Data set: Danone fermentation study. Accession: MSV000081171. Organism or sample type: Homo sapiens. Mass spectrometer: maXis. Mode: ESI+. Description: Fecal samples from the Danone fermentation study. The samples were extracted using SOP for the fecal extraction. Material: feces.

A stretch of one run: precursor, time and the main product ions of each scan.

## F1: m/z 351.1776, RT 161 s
M/Z	abundance
351.180	100
207.068	11
349.164	11
149.057	7
133.063	7
151.043	7
311.140	6
137.062	6
207.044	6
119.085	5
273.111	5
252.091	5
237.121	5
183.095	4
237.091	4
242.092	4
177.055	4
214.105	4
230.089	4
263.187	4
121.063	4
148.085	4
192.037	4
206.861	4
290.088	4
322.152	4
323.052	4
111.076	4
152.103	4
153.045	4
191.117	4
235.094	4
248.129	4
349.198	4
107.049	4
318.096	4

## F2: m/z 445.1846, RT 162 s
M/Z	abundance
293.139	100
285.075	54
445.182	52
151.044	51
247.131	39
409.166	39
123.045	32
148.126	28
275.123	28
321.158	28
180.084	27
305.129	27
108.050	26
153.057	26
249.119	25
281.107	25
303.093	25
443.161	25
192.069	25
257.023	25
138.067	24
200.024	24
187.118	23
257.111	23
273.176	22
274.076	22
429.211	22
176.035	22
215.114	22
223.159	22
265.052	22
130.107	21
219.094	21
273.035	21
299.155	21
354.193	21

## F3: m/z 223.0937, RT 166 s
M/Z	abundance
223.093	100
207.142	23
105.025	14
147.050	12
190.023	10
162.040	8
176.920	8
216.936	8
201.094	8
148.077	7
195.079	7
123.076	7
124.043	7
179.999	7
207.111	6
212.085	6
111.080	6
183.026	6
183.101	5

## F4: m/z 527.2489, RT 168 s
M/Z	abundance
527.248	100
267.159	26
137.057	19
525.245	12
524.205	8
281.101	8
525.304	7
132.051	7
393.059	7
430.238	7
306.098	6
327.154	6
198.103	6
454.178	6
395.196	6
281.131	6
492.238	5
259.105	5
415.143	5
89.060	5
268.158	5
272.059	5
509.157	5
295.064	5
154.087	5
193.089	5
255.113	5
265.140	5
283.158	5
321.078	5
130.086	4
209.079	4
269.139	4
330.163	4
484.227	4
161.063	4

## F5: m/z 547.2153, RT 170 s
M/Z	abundance
547.213	100
267.159	14
285.132	7
319.105	6
268.163	5
545.270	5
137.058	4
545.208	4
305.133	4
544.202	4
544.704	3
337.107	3
338.112	3
544.313	2
303.129	2
339.117	2
227.057	2
233.072	2
247.085	2
145.046	2
301.134	2
130.064	2
301.100	2
151.073	2
245.068	2
331.114	2
210.073	2
337.079	2
163.073	1
532.265	1
463.691	1
241.052	1
277.091	1
423.204	1
529.188	1
165.018	1

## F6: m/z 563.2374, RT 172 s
M/Z	abundance
319.105	100
563.238	93
263.081	53
245.072	49
301.094	32
321.127	29
267.158	26
227.061	25
337.108	24
302.101	24
305.133	22
247.094	20
320.110	16
432.191	15
319.041	12
264.086	11
299.139	10
285.127	10
280.108	10
181.089	9
227.134	9
322.127	9
363.143	8
476.099	8
431.665	7
561.196	7
304.092	7
306.148	7
279.118	7
308.165	7
458.159	7
408.182	7
409.196	6
429.168	6
302.988	6
307.156	6

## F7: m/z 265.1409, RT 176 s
M/Z	abundance
265.139	100
145.066	12
217.094	10
205.084	9
228.129	9
194.077	9
147.046	7
245.073	7
99.043	7
173.060	6
105.072	6
209.121	6
190.064	6
174.069	5
179.070	5
143.082	5
119.086	4
166.066	4
168.071	4
191.142	4
164.082	4
190.033	4
257.103	4
76.973	4
123.080	4
126.036	4
135.106	4
149.057	4
172.983	4
224.068	4
226.069	4
249.112	4
187.078	4
189.092	4
234.996	4
156.059	3

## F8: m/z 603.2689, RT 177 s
M/Z	abundance
415.164	100
263.080	41
245.069	31
416.167	19
227.059	18
433.174	6
264.084	4
209.048	4
246.073	4
417.167	3
281.091	3

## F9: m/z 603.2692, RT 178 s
M/Z	abundance
415.164	100
263.079	44
245.070	26
416.166	15
227.059	10
433.179	5
417.170	4
209.050	4
246.077	4
281.090	3

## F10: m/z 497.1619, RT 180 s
M/Z	abundance
497.162	100
307.144	6
495.215	5
141.070	3
441.225	3
477.272	3
480.105	3
495.279	3
357.113	3
167.070	3
97.067	3
280.128	3
309.075	3
354.147	3
331.072	3
395.143	3
432.188	3
404.181	2
313.132	2
297.144	2
476.293	2
137.865	2
133.084	2
271.097	2
325.094	2
327.172	2
184.085	2
261.095	2
120.083	2
203.047	2
216.125	2
261.147	2
316.095	2
305.145	2
338.112	2
85.024	2

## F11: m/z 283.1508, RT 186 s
M/Z	abundance
283.155	100
281.138	9
165.051	5
281.173	5
254.110	4
240.186	4
271.130	4
149.010	4
95.090	4
139.024	4
219.071	4
153.088	4
97.091	3
198.124	3
209.102	3
173.946	3
182.837	3
224.122	3
265.110	3
144.098	3
167.140	3
218.045	3
249.104	3
267.059	3
149.061	3
183.114	3
191.178	3
198.089	3
246.160	3
125.060	3
183.131	3
239.106	3
259.086	3
265.139	3
113.975	3
121.028	3

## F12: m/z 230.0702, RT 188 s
M/Z	abundance
230.069	100
105.034	87
215.022	51
197.012	39
149.061	36
150.062	22
106.038	17
179.001	11
163.029	9
160.993	8
181.039	7
207.051	6
212.094	6
117.001	5
213.114	4
223.029	4
216.026	3
77.039	3
105.010	3
217.064	3
